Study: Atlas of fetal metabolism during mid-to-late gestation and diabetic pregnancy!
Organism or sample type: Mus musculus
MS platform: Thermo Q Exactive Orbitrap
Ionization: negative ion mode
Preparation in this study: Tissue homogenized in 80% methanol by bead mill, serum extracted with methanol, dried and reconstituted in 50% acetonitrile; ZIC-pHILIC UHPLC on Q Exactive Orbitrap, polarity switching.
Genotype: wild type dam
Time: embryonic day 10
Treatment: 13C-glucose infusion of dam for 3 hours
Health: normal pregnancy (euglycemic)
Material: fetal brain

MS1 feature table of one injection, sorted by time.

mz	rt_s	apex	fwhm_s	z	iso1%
258.9189	399	1.1e5	12	-	-
232.9226	399	1.1e5	15	-	-
269.0125	399	1.0e5	22	-	-
282.1172	399	1.0e5	22	-	-
200.0542	399	9.8e4	19	-	-
283.0276	399	9.7e4	16	-	-
289.0674	399	9.7e4	15	-	-
276.9295	399	9.6e4	12	-	-
220.9357	399	9.1e4	22	-	-
108.8999	399	7.5e4	15	-	-
203.0540	399	6.6e4	31	-	-
572.0752	399	6.5e4	19	-	-
110.8969	399	6.1e4	19	-	-
191.0650	399	6.0e4	19	-	-
292.0028	399	5.7e4	16	-	-
188.0656	399	5.7e4	12	-	-
227.1014	399	5.1e4	35	-	-
178.0698	399	5.0e4	16	-	-
242.1014	399	4.9e4	25	-	-
210.8400	399	4.4e4	15	-	-
96.9722	399	4.3e4	22	-	-
154.8786	399	4.3e4	15	-	-
290.0050	399	3.9e4	13	-	-
217.0806	399	3.7e4	16	-	-
176.0543	402	3.0e5	16	-	-
221.0506	402	2.9e5	22	1	27
418.1089	402	2.9e5	19	1	17
225.0634	402	2.8e5	16	-	-
209.9320	402	2.8e5	15	-	-
130.0488	402	2.7e5	15	-	-
220.0562	402	2.2e5	16	-	-
358.1228	402	2.1e5	19	-	-
304.0135	402	2.0e5	25	-	-
286.0678	402	1.6e5	12	-	-
251.0945	402	1.5e5	12	-	-
229.0808	402	1.4e5	31	-	-
273.0992	402	1.4e5	22	-	-
244.0209	402	1.3e5	19	-	-
188.0907	402	1.2e5	15	-	-
253.1012	402	1.2e5	12	-	-
256.1113	402	1.2e5	12	-	-
321.0467	402	1.2e5	16	-	-
74.0229	402	1.2e5	22	-	-
286.1218	402	1.2e5	16	-	-
284.0468	402	1.1e5	12	-	-
72.0073	402	1.1e5	19	-	-
72.9413	402	1.1e5	12	-	-
211.9291	402	1.0e5	19	-	-
156.0225	402	1.0e5	13	-	-
256.0477	402	9.9e4	25	-	-
190.0336	402	9.7e4	22	-	-
259.0569	402	8.8e4	19	-	-
252.0978	402	8.6e4	12	-	-
98.9539	402	8.6e4	19	-	-
291.0637	402	8.4e4	15	-	-
211.9714	402	7.5e4	13	-	-
206.0284	402	7.2e4	35	-	-
287.9094	402	7.2e4	15	-	-
214.0467	402	7.1e4	12	-	-
361.9717	402	6.7e4	15	-	-
212.9261	402	6.4e4	15	-	-
363.9685	402	6.0e4	19	-	-
213.9688	402	5.7e4	13	-	-
390.9783	402	5.5e4	19	-	-
182.0203	402	5.4e4	22	-	-
206.0469	402	5.3e4	22	-	-
243.0964	402	4.8e4	19	-	-
246.0180	402	4.7e4	19	-	-
275.0959	402	4.6e4	19	-	-
202.0814	402	4.6e4	19	-	-
160.0593	402	4.4e4	16	-	-
320.0745	402	4.3e4	19	-	-
100.9690	402	4.1e4	25	-	-
185.0104	402	3.9e4	16	-	-
171.0754	402	3.9e4	104	-	-
208.0442	402	3.7e4	12	-	-
293.9952	402	3.6e4	12	-	-
344.0373	402	3.6e4	16	-	-
148.0311	402	3.4e4	31	-	-
261.0536	402	3.3e4	15	-	-
145.0597	402	3.3e4	12	-	-
78.9170	405	3.1e5	31	-	-
161.0070	405	3.1e5	25	-	-
290.0861	405	2.8e5	16	-	-
348.0844	405	2.8e5	19	-	-
247.0384	405	2.6e5	22	1	27
226.0103	405	2.4e5	31	-	-
189.0859	405	2.3e5	16	-	-
170.9947	405	2.2e5	31	-	-
144.0042	405	1.7e5	31	-	-
247.0481	405	1.6e5	19	-	-
130.9551	405	1.5e5	22	-	-
344.0725	405	1.4e5	13	-	-
195.0085	405	1.3e5	19	-	-
328.0592	405	1.3e5	16	-	-
99.0067	405	1.2e5	38	-	-
189.0019	405	1.1e5	31	-	-
346.0686	405	1.1e5	19	-	-
96.9645	405	1.1e5	22	-	-
178.0045	405	1.0e5	16	-	-
238.9588	405	9.3e4	12	-	-
222.0630	405	9.2e4	16	-	-
228.0070	405	8.8e4	31	-	-
236.9609	405	8.4e4	12	-	-
201.0149	405	6.5e4	22	-	-
417.1762	405	6.4e4	25	-	-
187.0897	405	6.2e4	22	-	-
250.0483	405	5.7e4	22	-	-
231.0620	405	5.5e4	13	-	-
318.0097	405	5.5e4	16	-	-
299.9996	405	5.1e4	16	-	-
274.1754	405	4.9e4	12	-	-
132.9522	405	4.8e4	15	-	-
72.9913	405	4.4e4	31	-	-
168.8341	405	4.2e4	34	-	-
174.0750	405	4.0e4	12	-	-
139.0128	405	3.8e4	28	-	-
183.0042	405	3.4e4	19	-	-
172.8282	405	3.4e4	38	-	-
129.0366	405	3.1e4	19	-	-
344.0890	405	3.1e4	16	-	-
176.0074	409	2.9e5	16	-	-
246.0451	409	2.7e5	38	-	-
260.9959	409	2.6e5	16	-	-
262.9939	409	2.4e5	16	-	-
195.0383	409	2.0e5	12	-	-
360.0844	409	1.4e5	19	-	-
298.0263	409	1.3e5	22	-	-
254.8799	409	1.2e5	28	-	-
96.9585	409	1.2e5	31	-	-
184.0593	409	1.0e5	56	-	-
252.8821	409	1.0e5	31	-	-
216.0490	409	8.4e4	16	-	-
295.0530	409	8.4e4	12	-	-
114.0288	409	7.3e4	12	-	-
195.0352	409	6.5e4	16	-	-
170.8311	409	5.2e4	44	-	-
209.0643	409	4.4e4	16	-	-
250.0582	409	4.3e4	12	-	-
88.0021	409	3.8e4	81	-	-
216.0855	409	3.5e4	38	-	-
214.0699	409	2.9e4	12	-	-
322.0925	412	1.6e5	19	-	-
395.0094	412	1.5e5	16	1	42
177.0384	412	1.3e5	25	-	-
319.0012	412	1.3e5	16	-	-
96.9782	412	1.3e5	31	-	-
320.9987	412	1.2e5	12	-	-
189.0747	412	1.1e5	22	-	-
274.9752	412	9.1e4	12	-	-
276.9730	412	8.7e4	12	-	-
201.0690	412	8.0e4	16	-	-
292.0139	412	5.1e4	12	-	-
281.0719	412	4.2e4	19	-	-
278.0612	412	4.0e4	16	-	-
395.0606	412	3.4e4	16	-	-
339.0712	412	3.3e4	16	-	-
179.0174	412	3.2e4	12	-	-
199.8029	415	2.9e5	22	-	-
195.0398	415	2.6e5	19	-	-
387.0751	415	2.6e5	19	1	15
195.0193	415	2.5e5	19	-	-
385.1128	415	2.0e5	19	1	27
376.9990	415	1.7e5	19	-	-
239.0752	415	1.6e5	25	-	-
183.9609	415	1.1e5	12	-	-
369.0133	415	1.1e5	13	-	-
195.0290	415	9.5e4	16	-	-
195.0609	415	8.2e4	19	-	-
214.9944	415	8.1e4	31	-	-
405.1220	415	7.3e4	13	-	-
376.0634	415	7.1e4	16	-	-
384.1168	415	6.6e4	22	-	-
431.1007	415	6.1e4	16	-	-
198.0591	415	5.7e4	22	-	-
195.0712	415	4.9e4	13	-	-
376.0029	415	4.7e4	16	-	-
195.0147	415	4.7e4	16	-	-
180.9889	415	4.6e4	37	-	-
362.0457	415	3.0e4	25	-	-
343.0482	415	2.7e4	19	-	-
435.1321	418	3.1e5	16	1	21
282.0492	418	2.2e5	16	-	-
297.9702	418	1.5e5	13	-	-
443.1177	418	1.4e5	16	-	-
398.0957	418	1.0e5	16	-	-
272.9978	418	7.4e4	40	-	-
143.0329	418	7.0e4	52	-	-
286.9758	418	6.5e4	40	-	-
413.1313	418	5.9e4	13	-	-
375.1118	418	4.5e4	12	-	-
506.0826	418	3.5e4	13	-	-
507.1455	418	3.5e4	13	-	-
442.1215	418	3.1e4	13	-	-
157.0849	418	3.1e4	31	-	-
179.0328	418	3.0e4	12	-	-
413.1073	418	2.9e4	16	-	-
292.0702	421	2.6e5	19	-	-
521.0293	421	1.6e5	9	-	-
231.0966	421	1.0e5	37	-	-
155.0076	421	1.0e5	25	-	-
242.0777	421	9.5e4	25	-	-
646.0430	421	8.8e4	12	-	-
771.0564	421	7.6e4	12	-	-
294.0669	421	7.0e4	16	-	-
182.9539	421	6.6e4	19	-	-
327.0841	421	6.6e4	43	-	-
341.0699	421	6.3e4	16	-	-
383.0970	421	6.1e4	12	-	-
306.0840	421	5.9e4	12	-	-
205.0694	421	4.9e4	25	-	-
123.9846	424	1.1e5	12	-	-
186.1116	424	4.6e4	89	-	-
254.2470	424	3.0e4	31	-	-
102.0622	424	2.4e4	13	-	-
874.0887	427	2.5e5	18	1	43
330.0739	427	1.3e5	49	-	-
159.0640	427	1.2e5	31	-	-
999.1029	427	1.1e5	18	-	-
756.1475	427	7.2e4	18	-	-
187.0591	427	6.5e4	46	-	-
207.9877	427	6.5e4	27	-	-
206.0366	427	5.8e4	21	-	-
152.9936	427	4.5e4	21	-	-
113.0587	427	2.5e4	19	-	-
335.0925	430	2.8e5	37	-	-
205.0331	430	2.0e5	21	-	-
249.0065	430	1.9e5	18	-	-
248.9771	430	1.8e5	21	-	-
631.1352	430	1.8e5	21	-	-
90.0447	430	1.6e5	12	-	-
226.0463	430	9.1e4	21	-	-
182.9870	430	8.1e4	100	-	-
168.0410	430	7.6e4	25	-	-
881.1601	430	6.9e4	12	-	-
299.0990	430	6.6e4	21	-	-
149.9845	430	6.4e4	18	-	-
88.0452	430	6.1e4	18	-	-
78.9569	430	5.3e4	21	-	-
128.0055	430	5.3e4	21	-	-
163.9853	430	4.8e4	12	-	-
248.9148	430	4.7e4	12	-	-
197.9733	430	4.2e4	18	-	-
184.9314	430	3.3e4	186	-	-
357.0946	430	3.3e4	15	-	-
374.0338	433	3.1e5	15	-	-
404.1098	433	8.8e4	21	-	-
80.9633	433	8.5e4	98	-	-
88.0288	433	8.2e4	27	-	-
167.9951	433	8.0e4	21	-	-
106.9787	433	7.6e4	21	-	-
128.0002	433	4.7e4	15	-	-
253.0115	433	4.7e4	12	-	-
171.1006	433	4.3e4	316	-	-
105.0537	433	4.3e4	82	-	-
185.0795	433	2.4e4	18	-	-
630.1159	436	3.0e5	24	1	16
124.0167	436	2.8e5	27	-	-
208.9837	436	2.5e5	21	-	-
387.1620	436	2.3e5	18	-	-
232.0804	436	2.1e5	21	-	-
755.1299	436	1.6e5	21	-	-
880.1430	436	1.1e5	18	-	-
88.0471	436	1.1e5	18	-	-
310.0886	436	1.0e5	24	-	-
210.9809	436	9.7e4	18	-	-
113.0223	436	8.9e4	43	-	-
81.9510	436	6.9e4	21	-	-
380.0884	436	6.8e4	21	-	-
93.9707	436	5.6e4	18	-	-
249.0467	436	4.3e4	12	-	-
190.0123	436	4.3e4	18	-	-
248.9948	436	3.7e4	18	-	-
432.1258	436	3.2e4	31	-	-
198.0055	436	3.0e4	25	-	-
331.0779	436	2.3e4	21	-	-
298.0209	439	2.4e5	18	-	-
255.0748	439	1.2e5	21	-	-
142.9963	439	1.2e5	28	-	-
334.0691	439	1.2e5	24	-	-
270.0269	439	1.1e5	18	-	-
402.1612	439	9.4e4	15	-	-
123.8951	439	8.7e4	27	-	-
130.0436	439	7.6e4	12	-	-
361.0894	439	7.2e4	27	-	-
175.0590	439	6.7e4	39	-	-
363.0711	439	6.3e4	21	-	-
278.9963	439	5.7e4	24	-	-
299.0294	439	4.8e4	21	-	-
89.0355	439	3.6e4	21	-	-
471.0666	442	2.5e5	18	1	20
124.0253	442	2.3e5	18	-	-
145.0399	442	1.9e5	15	-	-
196.0590	442	1.6e5	24	-	-
174.9965	442	1.6e5	12	-	-
175.0146	442	1.4e5	18	-	-
254.0133	442	1.1e5	28	-	-
359.0400	442	1.0e5	18	-	-
270.0635	442	9.6e4	24	-	-
152.0420	442	9.1e4	18	-	-
386.1434	442	8.7e4	18	-	-
261.1296	442	7.3e4	15	-	-
309.1071	442	7.1e4	18	-	-
145.0717	442	7.1e4	15	-	-
886.1973	442	6.6e4	12	-	-
761.1836	442	6.4e4	18	-	-
256.0589	442	6.0e4	15	-	-
383.0441	442	6.0e4	43	-	-
349.0632	442	5.5e4	18	-	-
253.0545	442	5.4e4	25	-	-
91.0381	442	3.7e4	34	-	-
278.2467	442	3.1e4	133	-	-
351.0540	445	2.0e5	18	-	-
73.5675	445	1.5e5	18	-	-
202.0701	445	1.5e5	24	-	-
667.1134	445	1.4e5	21	1	38
793.1659	445	1.4e5	18	1	31
636.1704	445	1.4e5	21	-	-
511.1568	445	1.4e5	21	-	-
167.0415	445	1.2e5	22	-	-
173.0433	445	9.3e4	42	-	-
912.1239	445	8.8e4	21	-	-
241.0097	445	7.8e4	25	-	-
808.1655	445	7.5e4	15	-	-
319.0760	445	7.3e4	15	-	-
253.0000	445	6.1e4	22	-	-
130.0759	445	5.6e4	18	-	-
95.0231	445	4.9e4	22	-	-
125.0163	445	4.8e4	18	-	-
73.5665	445	4.0e4	24	-	-
236.0027	445	4.0e4	27	-	-
185.0546	445	3.9e4	45	-	-
73.6789	445	3.9e4	15	-	-
349.0396	445	3.8e4	15	-	-
757.1252	445	3.4e4	18	-	-
341.1470	445	3.2e4	15	-	-
238.0183	445	3.1e4	25	-	-
195.0284	445	2.8e4	33	-	-
145.0784	449	2.7e5	18	-	-
379.0659	449	1.8e5	25	-	-
114.0177	449	1.6e5	25	-	-
145.0425	449	1.6e5	15	-	-
771.1158	449	1.3e5	18	1	28
121.0388	449	1.2e5	27	-	-
292.0564	449	1.1e5	22	-	-
337.0865	449	1.1e5	22	-	-
325.1228	449	1.0e5	18	-	-
195.0582	449	9.8e4	18	-	-
88.0478	449	9.6e4	18	-	-
174.9990	449	9.4e4	27	-	-
125.0334	449	8.8e4	18	-	-
175.0289	449	7.1e4	22	-	-
236.0754	449	6.9e4	15	-	-
288.0736	449	4.6e4	12	-	-
259.0551	449	4.6e4	18	-	-
329.1216	449	4.6e4	65	-	-
436.1094	449	4.3e4	18	-	-
365.0334	449	4.2e4	18	-	-
123.9002	449	4.1e4	57	-	-
323.0709	449	3.8e4	12	-	-
109.0388	449	3.8e4	15	-	-
214.0701	449	3.2e4	12	-	-
163.0591	449	2.4e4	21	-	-
279.0748	452	2.1e5	24	-	-
175.0495	452	1.2e5	15	-	-
365.1325	452	1.2e5	24	-	-
383.0967	452	1.1e5	22	-	-
191.0540	452	1.1e5	30	-	-
291.1286	452	8.2e4	12	-	-
255.0070	452	8.1e4	15	-	-
195.0418	452	5.6e4	24	-	-
131.0602	452	4.8e4	12	-	-
148.0028	452	4.4e4	24	-	-
277.1130	452	4.2e4	12	-	-
471.1011	455	2.7e5	18	-	-
188.1019	455	1.4e5	21	-	-
399.0919	455	1.2e5	21	-	-
321.1279	455	1.1e5	21	-	-
556.1012	455	1.0e5	12	-	-
298.0265	455	7.1e4	15	-	-
341.0487	455	7.1e4	12	-	-
202.1174	455	4.9e4	12	-	-
385.0595	455	4.7e4	22	-	-
412.0286	455	4.0e4	12	-	-
391.1068	455	4.0e4	12	-	-
337.0385	455	3.5e4	21	-	-
155.0568	455	2.9e4	15	-	-
266.0861	455	2.7e4	12	-	-
295.0678	455	2.5e4	18	-	-
306.0128	458	1.5e5	21	-	-
382.5474	458	1.5e5	15	-	-
217.0808	458	1.4e5	21	-	-
145.0486	458	1.4e5	42	-	-
453.0699	458	1.2e5	12	-	-
130.9985	458	1.0e5	12	-	-
376.9987	458	9.6e4	15	-	-
766.1028	458	9.4e4	15	-	-
196.0266	458	7.2e4	21	-	-
482.1042	458	3.9e4	12	-	-
168.0223	458	3.8e4	33	-	-
